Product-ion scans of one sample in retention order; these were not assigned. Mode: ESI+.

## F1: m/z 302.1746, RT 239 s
120.0475  47,
124.0748  45,
140.9242  42,
152.0574  202,
158.0621  64,
159.0665  308,
160.0753  47,
168.0768  58,
172.0757  492,
173.0826  51,
174.0547  55,
174.0858  42,
184.0768  317,
185.0815  135,
186.0910  79,
200.0702  127,
201.0782  216,
202.0860  999,
203.0882  130,
211.0953  54,
213.1115  51,
223.0618  44,
228.1047  55,
256.1708  78,
257.1739  46,
284.0903  338,
284.1654  256,
302.1747  219

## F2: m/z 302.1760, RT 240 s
98.9753  57,
107.0881  74,
136.0637  150,
140.9220  52,
150.0874  49,
152.0564  354,
158.0594  138,
159.0680  215,
160.0756  72,
160.9955  77,
172.0751  539,
173.0813  77,
174.0512  57,
183.0691  72,
184.0758  432,
185.0828  114,
186.0917  50,
200.0681  73,
201.0765  360,
202.0863  999,
203.0883  132,
256.1703  134,
264.1573  54,
283.0761  75,
284.0870  74,
284.1657  97,
285.1655  114,
302.1744  269

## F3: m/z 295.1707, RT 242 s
91.0534  79,
95.0838  41,
98.9769  56,
107.0868  62,
119.0359  62,
129.1057  41,
130.9497  45,
134.1065  41,
135.0822  52,
136.0613  999,
137.0692  105,
137.0963  47,
140.1064  48,
142.9502  57,
150.0769  56,
153.0530  42,
159.0675  112,
163.0885  42,
176.9876  66,
177.1062  67,
190.0723  42,
191.1070  43,
201.1152  43,
210.0903  150,
234.1526  123,
240.0949  43,
251.0756  43,
282.1730  88

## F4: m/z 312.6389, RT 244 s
72.0796  41,
102.0586  31,
119.0366  41,
120.0810  34,
121.1004  24,
123.0797  102,
124.0866  115,
133.1010  32,
136.0616  320,
152.0414  25,
152.0553  26,
162.0988  29,
186.0314  84,
186.0755  24,
198.0912  80,
210.0489  32,
210.0882  32,
211.0654  32,
254.0822  28,
268.0978  32,
279.0888  31,
280.0602  99,
281.0680  43,
282.0758  999,
283.0787  80,
284.0902  32,
300.0909  39,
305.0668  29

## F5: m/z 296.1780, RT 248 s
95.0869  21,
105.0691  27,
109.1018  29,
119.0329  29,
123.0776  30,
135.1172  21,
136.0613  999,
137.0646  70,
138.0554  22,
144.1003  37,
150.1027  28,
151.1082  26,
152.0583  33,
159.0677  94,
161.0949  31,
163.1101  25,
178.1153  25,
186.0901  24,
198.1449  36,
210.0905  104,
210.1510  40,
216.1226  30,
230.1520  22,
248.1626  61,
266.1729  66,
276.1514  28,
284.1843  72,
287.1999  24

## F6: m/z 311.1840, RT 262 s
91.0533  33,
107.0883  36,
135.0305  120,
152.0567  979,
184.0758  89,
184.1156  51,
185.0545  33,
193.1227  32,
209.0863  50,
210.0904  115,
211.0968  40,
212.0703  563,
212.1066  103,
212.1623  40,
213.0724  101,
225.0762  90,
226.0860  52,
238.0849  139,
240.1020  696,
241.1067  93,
256.0603  53,
266.0806  537,
267.0823  69,
280.1908  168,
282.0779  34,
284.0908  999,
285.0956  90,
298.2000  45

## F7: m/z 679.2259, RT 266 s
334.1056  22,
350.0993  593,
351.1026  138,
352.1147  999,
353.1180  181,
354.1204  21

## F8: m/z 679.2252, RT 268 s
334.1051  21,
350.0998  393,
351.1029  82,
352.1149  999,
353.1179  172,
354.1213  23

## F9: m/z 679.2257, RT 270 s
334.1054  23,
350.0992  999,
351.1022  221,
352.1144  740,
353.1173  136

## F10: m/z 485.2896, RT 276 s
76.0406  43,
147.1182  33,
157.0986  38,
158.0815  81,
159.1174  63,
185.1326  43,
199.1474  93,
209.1318  172,
211.1461  44,
213.1620  154,
215.1799  34,
223.1470  34,
225.1657  39,
227.1434  189,
227.1799  34,
229.1588  72,
319.2420  171,
320.2455  85,
337.2520  436,
338.2560  133,
412.2851  999,
413.2886  350,
414.2945  70,
430.2958  144,
431.3035  35,
448.3079  38,
468.2462  54,
470.2876  96

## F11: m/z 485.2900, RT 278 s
109.1011  37,
119.0862  40,
157.1009  38,
158.0807  141,
159.1166  54,
185.1332  37,
199.1476  83,
209.1329  149,
210.1364  33,
211.1458  31,
213.1633  108,
225.1642  33,
227.1423  171,
227.1817  69,
241.1578  39,
241.1942  40,
319.2407  225,
320.2487  55,
337.2521  561,
338.2559  129,
339.2595  38,
412.2845  999,
413.2875  272,
414.2897  78,
430.2946  220,
431.2983  46,
456.2501  33,
470.2872  149

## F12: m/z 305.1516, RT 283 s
136.0616  540,
137.0651  82,
159.0673  999,
160.0746  113,
170.0588  69,
171.0689  186,
172.0760  69,
183.0671  162,
184.0748  396,
185.0835  91,
186.0958  79,
191.0840  259,
197.0824  84,
198.0889  127,
199.0962  102,
204.0878  119,
210.0912  220,
212.1060  86,
223.0989  305,
224.1010  111,
232.1215  102,
253.1298  92,
261.0120  109,
268.1690  118,
282.0758  113,
288.1413  141,
290.1214  115,
305.1521  123

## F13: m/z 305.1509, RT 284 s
136.0606  792,
158.0581  88,
159.0678  999,
160.0736  155,
171.0673  165,
172.0742  101,
183.0699  190,
184.0745  615,
191.0828  624,
195.1055  212,
196.0758  89,
196.1072  147,
197.0817  146,
198.0898  220,
203.0254  114,
204.0922  93,
210.0909  432,
212.0896  87,
223.0976  440,
232.1272  127,
238.0871  114,
253.1327  104,
262.1242  98,
268.0981  220,
268.1700  198,
269.1417  110,
290.1167  138,
305.1526  170

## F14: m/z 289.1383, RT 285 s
130.0654  46,
142.0717  49,
145.0532  65,
146.9211  49,
155.0241  53,
156.0677  67,
159.0694  137,
160.0688  84,
170.0602  299,
171.0658  62,
173.0803  70,
174.0822  46,
183.0665  67,
184.0757  999,
185.0780  95,
195.1042  48,
196.0721  83,
203.0811  54,
209.0838  57,
210.0878  117,
211.1042  46,
222.0874  84,
224.0925  44,
232.1186  59,
238.0879  67,
238.1232  56,
244.0596  53,
287.1772  56

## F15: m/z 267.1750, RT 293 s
96.0816  26,
119.0351  54,
123.0789  47,
136.0618  999,
137.0635  57,
140.1442  37,
144.1028  120,
145.1099  87,
152.1421  28,
157.1136  25,
172.1165  27,
181.1210  46,
216.1250  25

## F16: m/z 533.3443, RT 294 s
140.1435  28,
226.1793  173,
258.1699  67,
398.2895  999,
399.2922  290,
400.2979  44

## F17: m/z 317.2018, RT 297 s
98.9767  113,
105.0688  39,
120.0810  53,
121.1036  45,
124.0824  60,
131.0853  41,
132.0474  41,
136.0617  999,
137.0638  61,
151.1104  50,
152.0559  59,
155.1184  38,
159.0676  90,
160.0750  42,
164.0934  60,
179.0066  50,
182.1214  43,
188.0690  38,
197.1388  41,
212.1639  105,
216.1005  43,
222.1410  45,
224.1693  43,
238.1778  42,
280.1894  68,
283.1535  39,
298.2039  84,
302.1957  93

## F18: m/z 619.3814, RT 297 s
258.1719  48,
259.1748  23,
272.1835  27,
286.1632  65,
310.1102  25,
312.2150  36,
331.9518  21,
413.9784  29,
415.9753  24,
475.9938  26,
477.9909  51,
484.3269  999,
485.3311  313,
486.3330  44,
540.0054  149,
541.0156  25,
558.0214  59,
619.3817  37

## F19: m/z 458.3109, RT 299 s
83.0848  43,
86.0603  98,
91.0548  39,
97.1023  49,
136.0637  70,
166.1220  132,
168.1363  70,
172.1313  64,
182.1525  50,
184.1319  135,
185.1350  43,
186.1486  103,
194.1551  59,
200.1635  58,
210.1490  82,
212.1641  181,
214.1803  71,
238.1797  83,
240.1584  95,
258.1690  999,
259.1730  215,
268.0988  50,
279.0931  50,
286.2011  821,
287.2065  65,
327.0566  46,
366.2285  46,
458.3105  733

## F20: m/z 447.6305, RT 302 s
136.0613  379,
137.0629  41,
150.0785  26,
152.0563  103,
242.1152  29,
268.0959  795,
269.0997  118,
280.0649  217,
281.0667  50,
298.0742  190,
299.0791  24,
305.0804  999,
306.0824  76,
307.0817  31,
314.0857  727,
315.0882  53,
316.0865  80,
324.0583  55,
334.0938  21,
342.0661  27,
360.0785  22

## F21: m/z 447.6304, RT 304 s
109.1005  25,
124.0868  29,
136.0612  580,
137.0624  52,
150.0773  30,
152.0561  430,
153.0579  34,
199.1515  24,
212.1064  27,
240.0706  25,
242.1188  45,
268.0960  931,
269.1013  175,
270.1044  40,
280.0645  222,
281.0679  46,
298.0732  135,
299.0788  25,
304.1032  37,
305.0804  999,
306.0836  82,
314.0849  711,
315.0868  52,
316.0851  76,
324.0528  103,
342.0638  35,
360.0746  32,
428.2614  24

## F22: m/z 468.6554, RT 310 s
112.1139  25,
136.0658  26,
158.0830  26,
184.0746  34,
190.0790  26,
213.1115  26,
227.1055  31,
258.1705  44,
268.0953  248,
277.1553  30,
295.1262  37,
310.0757  25,
310.1101  26,
312.0872  25,
319.0966  999,
320.0981  123,
321.0902  34,
322.1060  60,
328.1027  456,
329.1019  43,
330.0993  37,
337.1133  34,
338.2589  25,
356.0847  27,
370.0936  36,
374.0944  29,
388.1033  52,
468.6549  62

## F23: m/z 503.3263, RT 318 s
242.1532  24,
244.1687  999,
245.1718  166,
260.1638  783,
261.1671  124

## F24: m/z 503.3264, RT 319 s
242.1530  37,
244.1686  999,
245.1724  172,
260.1637  800,
261.1673  125

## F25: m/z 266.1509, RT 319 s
79.0524  110,
92.0612  62,
95.0856  60,
111.9889  62,
120.0456  79,
126.0632  83,
130.0663  81,
136.0623  109,
158.0606  90,
159.0680  999,
160.0733  204,
168.0829  88,
172.0780  147,
177.0402  76,
183.0666  403,
184.0757  404,
185.0843  160,
196.0744  369,
197.0843  330,
198.0908  315,
199.0979  222,
209.0785  103,
210.0921  90,
211.0984  83,
237.1139  120,
238.1239  96,
239.1318  69,
266.1528  435

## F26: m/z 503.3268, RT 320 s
242.1532  28,
244.1688  999,
245.1723  155,
260.1636  725,
261.1674  132

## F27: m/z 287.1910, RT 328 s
67.0551  43,
97.1015  38,
107.0831  35,
109.1014  52,
119.0843  31,
121.1017  38,
122.0731  34,
136.0609  466,
136.0848  59,
137.0630  36,
159.0677  494,
160.0763  76,
172.0746  184,
173.0807  32,
175.0152  47,
180.1760  30,
184.0748  109,
185.0811  76,
185.1176  29,
186.0916  34,
186.1318  58,
198.0900  37,
200.1027  39,
212.1109  30,
268.0966  171,
269.0993  62,
270.1849  999,
271.1869  161

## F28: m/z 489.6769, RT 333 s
268.0962  263,
269.0991  40,
280.0645  34,
298.0750  28,
305.0802  111,
314.0850  127,
319.0957  359,
320.0984  31,
324.0546  24,
328.1010  251,
329.1047  29,
333.1111  999,
334.1136  104,
342.1161  605,
343.1190  59,
370.0952  54,
489.6768  108

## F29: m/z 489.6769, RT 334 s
268.0965  218,
269.0989  34,
280.0636  34,
298.0746  29,
305.0807  124,
314.0860  103,
319.0959  300,
320.0983  34,
328.1010  209,
333.1113  999,
334.1142  110,
335.1072  21,
342.1164  512,
343.1198  60,
370.0954  47,
489.6769  98

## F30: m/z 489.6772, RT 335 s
268.0963  279,
269.0990  32,
280.0645  37,
298.0751  38,
305.0806  120,
314.0855  109,
316.0838  20,
319.0959  310,
320.0987  32,
328.1015  239,
329.1034  22,
333.1114  999,
334.1137  88,
342.1164  489,
343.1209  59,
370.0950  38,
489.6772  97

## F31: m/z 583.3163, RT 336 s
268.0961  207,
269.0990  39,
270.1842  999,
271.1878  224,
314.1376  43

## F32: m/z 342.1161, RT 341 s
59.0521  29,
81.0716  26,
83.0871  83,
95.0838  35,
97.1020  66,
105.0702  29,
116.0740  28,
147.1164  28,
155.1427  87,
163.1145  26,
164.0405  30,
184.2048  109,
186.2210  469,
187.2245  93,
198.0889  26,
200.2000  206,
201.1976  25,
202.2150  68,
211.0789  27,
268.0957  67,
269.0990  25,
282.2772  65,
287.2017  30,
298.0778  31,
298.1069  74,
324.2355  70,
340.3575  999,
340.3981  38

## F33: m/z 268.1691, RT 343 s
145.0522  116,
146.0574  17,
154.0644  21,
156.0804  39,
158.0598  28,
159.0674  340,
160.0735  55,
168.0802  17,
172.0752  120,
183.0669  495,
184.0742  354,
185.0807  69,
186.0893  23,
196.0749  269,
197.0821  145,
198.0902  125,
199.0966  26,
210.0905  784,
211.0971  368,
212.1033  66,
224.1062  46,
225.1132  24,
268.1688  999

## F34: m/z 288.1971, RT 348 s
69.0704  13,
106.0898  18,
107.0864  13,
136.0616  220,
158.0588  19,
159.0802  14,
160.0687  18,
161.0791  17,
161.1401  14,
162.0566  15,
171.0681  15,
175.0618  265,
176.0687  30,
185.1226  40,
188.0705  37,
189.0739  41,
200.0703  14,
201.0775  24,
206.1531  13,
210.1495  14,
216.1252  17,
224.1652  15,
258.1502  23,
260.1600  13,
262.1784  19,
280.1886  13,
286.1814  34,
288.1951  999

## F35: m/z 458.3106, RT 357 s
125.0948  139,
133.1022  104,
136.0623  495,
140.0700  135,
152.0556  134,
154.1225  337,
166.1259  196,
169.1421  193,
184.1333  132,
186.1473  179,
187.1082  141,
188.0907  586,
194.1562  116,
200.1640  175,
212.1643  319,
222.1496  116,
238.1773  140,
240.1599  150,
253.1008  135,
258.1683  772,
259.1745  179,
268.1895  182,
272.1822  188,
286.2013  353,
287.2064  174,
300.2164  205,
358.1293  107,
458.3112  999

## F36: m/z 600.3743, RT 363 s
96.0451  22,
154.1245  33,
171.0996  54,
172.1323  56,
184.1340  70,
189.1120  33,
194.1532  90,
204.1401  38,
205.1449  33,
210.1479  28,
222.1480  284,
240.1589  751,
241.1627  104,
242.1690  24,
258.1683  210,
259.1764  21,
260.1652  35,
268.1687  25,
279.0903  21,
410.2560  33,
412.2703  111,
413.2829  23,
428.2641  720,
429.2684  233,
430.2723  65,
466.3528  63,
468.3322  23,
600.3751  999

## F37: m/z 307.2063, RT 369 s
73.0310  51,
95.0878  42,
105.0694  32,
119.0850  20,
129.0753  30,
133.1005  30,
135.0946  28,
136.0615  999,
137.0649  115,
144.0958  36,
149.0947  21,
155.0944  21,
158.0596  70,
159.0651  76,
163.0763  30,
170.1189  21,
177.0778  20,
195.0264  139,
198.0909  28,
200.0916  24,
212.1049  25,
212.1443  21,
216.1254  69,
223.1332  24,
244.1306  21,
270.1678  30

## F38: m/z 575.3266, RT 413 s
124.0867  151,
135.1185  33,
136.0617  26,
176.1419  144,
184.0715  26,
186.0308  89,
192.1354  28,
197.1536  49,
204.0438  29,
238.0907  23,
256.0990  999,
257.1030  107,
258.0969  58,
260.1641  283,
261.1663  186,
268.1649  23,
279.2311  161,
280.2376  26,
310.1111  40,
324.1273  43,
325.1300  23,
361.1687  79,
362.1766  34,
372.2922  48,
373.2947  22,
404.2808  22,
452.2486  30,
573.3426  23

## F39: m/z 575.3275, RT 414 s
124.0867  121,
125.0932  29,
135.1161  29,
153.1288  25,
176.1436  146,
184.0734  29,
186.0282  75,
192.1369  46,
197.1519  37,
244.1703  36,
246.1488  25,
256.0995  999,
257.1021  123,
258.0980  67,
260.1643  220,
261.1673  227,
262.1442  30,
279.2316  104,
284.1313  95,
310.1099  67,
318.2073  29,
324.1279  34,
361.1702  99,
372.2915  52,
404.2792  35,
434.2350  25,
452.2469  41,
575.3275  25

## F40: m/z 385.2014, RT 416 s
69.0701  26,
79.0525  25,
86.0592  39,
95.0110  72,
104.0699  87,
117.0692  26,
122.0789  37,
132.0923  27,
133.1028  31,
135.1160  27,
136.0631  28,
137.1339  69,
144.9922  580,
145.9960  23,
153.1273  41,
155.1420  27,
163.1609  33,
232.9795  39,
236.9731  24,
263.1998  100,
277.2202  26,
312.1740  43,
313.1805  999,
314.1846  154,
315.1796  74,
324.3264  65,
370.3349  28,
385.2024  310

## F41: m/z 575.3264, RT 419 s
97.1012  27,
124.0865  80,
141.1277  31,
186.0259  24,
204.1750  24,
212.0370  23,
215.1285  22,
232.1321  47,
234.1481  53,
268.1010  21,
284.1309  156,
285.1352  23,
296.0945  999,
297.0980  150,
298.0928  36,
404.2782  37,
452.2471  26

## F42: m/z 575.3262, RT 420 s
95.0855  23,
97.1011  30,
124.0867  107,
141.1269  31,
186.0286  36,
200.0004  33,
204.1738  32,
212.0379  30,
214.1223  32,
216.1371  20,
232.1331  52,
234.1473  61,
248.1286  25,
268.1012  31,
278.0850  20,
284.1308  250,
285.1346  41,
296.0947  999,
297.0973  158,
298.0948  35,
404.2798  48,
452.2471  25

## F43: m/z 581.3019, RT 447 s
189.1139  58,
268.0968  44,
268.1680  98,
269.1712  23,
298.2152  48,
354.1711  20,
371.1741  999,
372.1780  245,
373.1810  28,
517.2471  20,
535.2596  37,
536.2617  23,
581.3007  142

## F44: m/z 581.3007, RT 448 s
184.0734  23,
189.1144  74,
190.1225  22,
260.1638  25,
268.0969  40,
268.1698  95,
298.2169  75,
371.1749  999,
372.1775  269,
373.1840  45,
535.2612  45,
536.2593  20,
581.3035  148

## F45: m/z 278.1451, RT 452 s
120.0445  24,
145.0526  32,
145.0674  22,
149.0249  27,
158.0712  36,
159.0673  999,
160.0715  42,
163.0989  29,
165.0683  29,
171.0672  28,
172.0768  36,
173.0827  107,
179.0853  21,
180.0896  25,
188.1070  24,
207.1136  135,
213.1143  44,
214.1218  97,
219.1130  30,
221.1294  42,
222.9555  21,
227.1122  35,
228.1346  67,
233.1315  24,
241.1091  50,
242.1348  42,
278.1445  79

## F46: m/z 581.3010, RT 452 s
184.0734  49,
189.1153  71,
190.1224  21,
226.0867  22,
226.1198  20,
260.1638  50,
268.0992  26,
268.1692  122,
354.1741  26,
371.1752  999,
372.1790  294,
373.1796  24,
463.2747  22,
535.2581  84,
579.2922  21,
579.3619  22,
581.3020  141

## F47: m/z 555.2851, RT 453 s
107.0904  7,
162.0578  6,
184.0728  9,
189.1136  14,
190.1201  7,
240.1592  25,
242.1174  11,
242.1525  8,
244.1680  20,
245.1708  11,
258.1702  11,
260.1645  77,
261.1656  10,
294.1489  29,
296.2024  9,
317.1278  7,
328.1541  9,
329.1624  8,
345.1588  108,
346.1636  26,
384.2771  26,
441.2534  19,
442.2649  10,
483.2633  17,
509.2513  7,
536.3802  8,
553.3375  20,
555.2850  999

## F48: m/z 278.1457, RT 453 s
137.0982  27,
149.0220  27,
159.0679  999,
160.0728  27,
172.0733  26,
173.0832  150,
179.0847  34,
183.0678  37,
185.0813  23,
188.1084  22,
189.1109  26,
198.0893  20,
200.1093  30,
207.1140  138,
213.0980  26,
214.1231  94,
219.1162  35,
227.1092  37,
228.1218  20,
228.1399  31,
241.1078  56,
242.1347  89,
264.1296  25,
278.1473  45

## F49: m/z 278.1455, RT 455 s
110.9784  24,
149.0241  58,
159.0678  999,
160.0728  37,
163.1006  23,
164.0751  26,
171.0659  35,
172.0771  27,
173.0814  124,
178.0747  52,
179.0825  36,
182.0797  34,
184.0753  27,
189.1149  80,
193.1171  55,
207.1167  152,
210.0956  23,
213.1161  27,
214.1230  60,
219.1129  27,
221.1316  40,
227.1134  38,
228.1390  26,
229.1239  26,
241.1097  38,
242.1357  59,
264.1302  38,
278.1477  82

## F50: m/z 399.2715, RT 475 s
95.0885  46,
107.0826  43,
109.0514  37,
119.0821  34,
136.0610  169,
147.1167  41,
162.1373  49,
163.0151  46,
181.0554  35,
184.0733  71,
184.1358  43,
209.0761  37,
211.0898  64,
242.1551  78,
269.2299  37,
270.0651  35,
283.1454  35,
283.2627  75,
295.1890  35,
310.2196  36,
319.1936  92,
321.2073  38,
339.2115  38,
339.3242  35,
353.2689  40,
379.2141  59,
380.2949  37,
399.2714  999

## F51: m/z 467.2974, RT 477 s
113.0977  24,
123.0833  26,
124.9955  22,
140.0690  22,
144.0809  22,
155.0694  41,
184.0734  90,
186.1447  32,
262.1776  22,
279.1552  34,
280.1605  24,
297.1665  145,
298.1766  33,
307.1896  195,
308.1954  22,
325.1978  401,
326.2050  69,
335.1607  34,
335.2185  45,
336.2176  42,
339.3325  22,
368.2802  29,
422.3423  33,
424.1133  24,
436.8845  37,
456.2830  22,
465.3192  23,
467.2975  999

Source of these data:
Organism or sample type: Pseudomonas aeruginosa
Acquired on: impact
Porcine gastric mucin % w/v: 0.5
Setting: static 24-well plate, 37 C
Strain: PAO1
Time: 72 h
Medium: Soothill artificial sputum medium
Project: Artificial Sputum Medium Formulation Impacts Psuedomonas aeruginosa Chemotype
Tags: artificial sputum medium, ASM, Biofilm
MassIVE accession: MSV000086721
